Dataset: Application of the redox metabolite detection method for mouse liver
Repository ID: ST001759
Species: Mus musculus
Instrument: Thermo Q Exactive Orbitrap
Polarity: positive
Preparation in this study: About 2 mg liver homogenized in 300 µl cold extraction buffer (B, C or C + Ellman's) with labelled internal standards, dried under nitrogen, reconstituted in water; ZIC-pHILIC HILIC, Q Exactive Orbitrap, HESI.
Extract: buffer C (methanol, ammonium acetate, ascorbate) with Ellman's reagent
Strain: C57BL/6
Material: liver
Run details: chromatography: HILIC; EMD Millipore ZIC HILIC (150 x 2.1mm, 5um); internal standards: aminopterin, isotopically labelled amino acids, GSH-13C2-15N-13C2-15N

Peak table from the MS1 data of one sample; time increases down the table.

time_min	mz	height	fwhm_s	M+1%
5.54	496.340	1.9e5	14	28
5.54	524.372	7.2e4	5	-
5.54	144.097	7.2e4	17	-
5.54	520.340	6.9e4	14	-
5.54	522.356	6.1e4	12	-
5.54	144.096	6.0e4	14	-
5.54	132.098	5.2e4	11	-
5.54	145.099	3.5e4	14	-
5.54	192.066	3.3e4	17	-
5.54	144.110	3.2e4	8	-
5.54	733.556	3.2e4	9	-
5.56	370.233	4.2e4	12	-
5.56	132.107	3.4e4	12	-
5.59	144.108	7.2e4	17	-
5.59	144.107	4.1e4	17	-
5.59	230.096	4.1e4	40	-
5.59	630.493	3.8e4	14	-
5.59	157.134	3.3e4	39	-
5.59	602.462	3.3e4	15	-
5.59	665.465	3.2e4	20	-
5.59	125.096	3.1e4	15	-
5.61	144.097	5.9e4	8	-
5.61	388.987	3.8e4	14	-
5.61	136.076	3.4e4	35	-
5.61	405.300	3.1e4	15	-
5.61	242.284	3.0e4	41	-
5.61	752.514	2.9e4	9	-
5.61	207.057	2.8e4	17	-
5.61	216.058	2.5e4	8	-
5.64	228.098	9.6e4	29	-
5.64	176.066	7.9e4	40	-
5.64	321.042	5.2e4	17	-
5.64	150.027	4.2e4	151	-
5.64	74.060	4.0e4	58	-
5.64	332.999	3.3e4	32	-
5.64	594.019	3.2e4	11	-
5.64	837.771	2.7e4	20	-
5.64	338.341	2.6e4	8	-
5.64	142.086	2.6e4	12	-
5.66	437.345	9.5e4	104	-
5.66	261.121	3.5e4	33	-
5.66	186.185	3.2e4	15	-
5.66	188.129	2.9e4	18	-
5.66	820.736	2.7e4	6	-
5.66	439.382	2.7e4	15	-
5.66	180.159	2.5e4	24	-
5.66	294.264	2.2e4	12	-
5.69	74.098	8.1e4	23	-
5.69	806.940	6.6e4	24	-
5.69	152.071	4.2e4	12	-
5.69	155.118	3.6e4	12	-
5.69	170.165	3.6e4	36	-
5.69	197.154	3.4e4	29	-
5.69	168.138	3.2e4	64	-
5.69	144.927	3.0e4	17	-
5.69	109.101	2.7e4	21	-
5.69	217.107	2.3e4	11	-
5.71	168.077	4.8e4	24	-
5.71	124.059	3.2e4	11	-
5.71	200.201	2.6e4	14	-
5.74	85.028	1.5e5	8	-
5.74	137.039	4.7e4	11	-
5.74	155.082	4.4e4	26	-
5.74	229.086	3.3e4	15	-
5.76	410.969	1.3e5	21	-
5.76	181.028	7.1e4	21	-
5.76	76.076	7.1e4	14	-
5.76	116.071	5.8e4	21	-
5.76	265.180	4.2e4	84	-
5.79	367.005	2.1e5	23	17
5.79	205.120	1.9e5	9	-
5.79	282.221	6.5e4	350	-
5.79	226.081	4.3e4	43	-
5.79	138.091	3.9e4	42	-
5.79	477.398	2.9e4	20	-
5.81	441.946	7.2e4	52	-
5.81	165.051	5.4e4	17	-
5.81	229.235	4.1e4	125	-
5.81	107.070	4.0e4	60	-
5.81	211.180	2.8e4	11	-
5.84	207.080	7.5e4	25	-
5.84	185.092	5.0e4	13	-
5.84	140.002	4.7e4	13	-
5.84	432.950	4.1e4	11	-
5.84	72.081	3.5e4	26	-
5.86	202.119	1.8e5	19	-
5.86	186.112	1.1e5	16	-
5.86	127.061	9.3e4	22	-
5.86	233.113	9.2e4	15	-
5.86	184.060	8.2e4	9	-
5.86	264.155	7.7e4	15	-
5.86	373.061	6.1e4	25	-
5.86	102.099	3.8e4	28	-
5.86	496.421	3.3e4	7	-
5.89	455.162	1.9e5	9	-
5.89	145.050	1.6e5	21	-
5.89	492.405	1.4e5	255	-
5.89	456.917	7.4e4	9	-
5.89	202.071	7.2e4	9	-
5.89	305.268	6.1e4	187	-
5.89	257.053	5.7e4	10	-
5.89	448.060	5.6e4	7	-
5.89	611.184	5.2e4	21	-
5.89	182.190	5.2e4	93	-
5.89	232.129	5.2e4	9	-
5.89	110.071	4.9e4	12	-
5.89	308.279	4.8e4	58	-
5.89	250.188	4.1e4	81	-
5.91	205.121	2.5e5	12	-
5.91	137.040	1.5e5	16	-
5.91	315.149	1.3e5	18	-
5.91	102.091	9.9e4	19	-
5.91	213.160	6.7e4	147	-
5.91	112.050	6.5e4	10	-
5.91	119.035	6.5e4	12	-
5.91	156.077	5.6e4	21	-
5.91	284.099	5.6e4	30	-
5.91	283.129	5.4e4	33	-
5.91	813.683	3.5e4	7	-
5.94	537.168	1.9e5	25	-
5.94	372.065	6.7e4	107	-
5.96	313.052	1.7e5	15	-
5.96	332.096	1.4e5	19	-
5.96	575.124	9.3e4	12	-
5.96	309.041	8.4e4	22	-
5.96	372.151	6.4e4	16	-
5.96	400.254	6.2e4	18	-
5.96	252.123	4.0e4	84	-
5.99	308.047	1.3e5	21	-
5.99	342.177	9.2e4	19	-
5.99	106.086	8.7e4	16	-
5.99	709.022	8.2e4	10	-
5.99	399.346	7.9e4	201	-
5.99	115.076	6.3e4	16	-
5.99	364.136	4.9e4	110	-
5.99	174.992	4.8e4	74	-
5.99	400.305	4.6e4	129	-
5.99	280.104	4.3e4	21	-
6.01	497.133	1.4e5	16	-
6.01	188.092	8.7e4	13	-
6.01	417.040	7.9e4	27	-
6.01	577.413	6.7e4	16	-
6.01	178.035	6.3e4	40	-
6.01	107.070	4.9e4	10	-
6.01	292.066	4.8e4	16	-
6.04	118.094	2.6e5	10	-
6.04	130.086	2.3e5	36	-
6.04	92.110	1.0e5	19	-
6.04	462.925	1.0e5	18	-
6.04	664.461	9.2e4	28	-
6.04	230.140	6.1e4	37	-
6.04	684.202	6.1e4	28	-
6.04	168.123	5.3e4	37	-
6.04	91.770	4.1e4	21	-
6.06	519.115	1.1e5	18	-
6.09	473.178	1.7e5	12	-
6.09	151.062	1.6e5	16	-
6.09	104.053	1.4e5	18	-
6.09	176.139	8.7e4	21	-
6.09	288.191	8.5e4	10	-
6.09	141.091	7.1e4	10	-
6.09	270.085	6.9e4	21	-
6.09	191.175	5.9e4	12	-
6.09	179.064	4.5e4	51	-
6.11	257.147	1.0e5	12	-
6.11	479.149	9.5e4	12	-
6.11	374.063	8.2e4	93	-
6.11	394.353	7.4e4	270	-
6.11	357.283	5.7e4	31	-
6.11	203.184	5.3e4	13	-
6.11	256.263	4.9e4	354	-
6.14	140.068	1.3e5	18	-
6.14	403.305	9.3e4	318	-
6.14	163.075	8.1e4	60	-
6.14	200.165	5.4e4	104	-
6.14	421.322	5.0e4	72	-
6.14	878.812	4.9e4	16	-
6.14	614.484	4.5e4	13	-
6.14	280.162	4.0e4	36	-
6.16	118.075	1.8e5	18	-
6.16	118.102	1.7e5	15	-
6.16	118.100	1.7e5	13	-
6.16	152.054	1.6e5	13	-
6.16	84.044	1.5e5	16	-
6.16	249.061	1.1e5	18	-
6.16	98.984	7.5e4	321	-
6.16	253.129	7.1e4	21	-
6.16	170.165	7.0e4	13	-
6.16	902.816	6.8e4	45	54
6.16	787.602	6.7e4	15	-
6.16	380.241	6.5e4	140	-
6.16	309.227	5.6e4	61	-
6.16	80.049	4.1e4	21	-
6.19	143.082	9.7e4	16	-
6.19	118.068	9.4e4	18	-
6.19	186.149	5.0e4	114	-
6.19	448.350	4.9e4	22	-
6.19	289.273	4.1e4	104	-
6.19	155.154	3.6e4	12	-
6.21	171.076	2.5e5	16	-
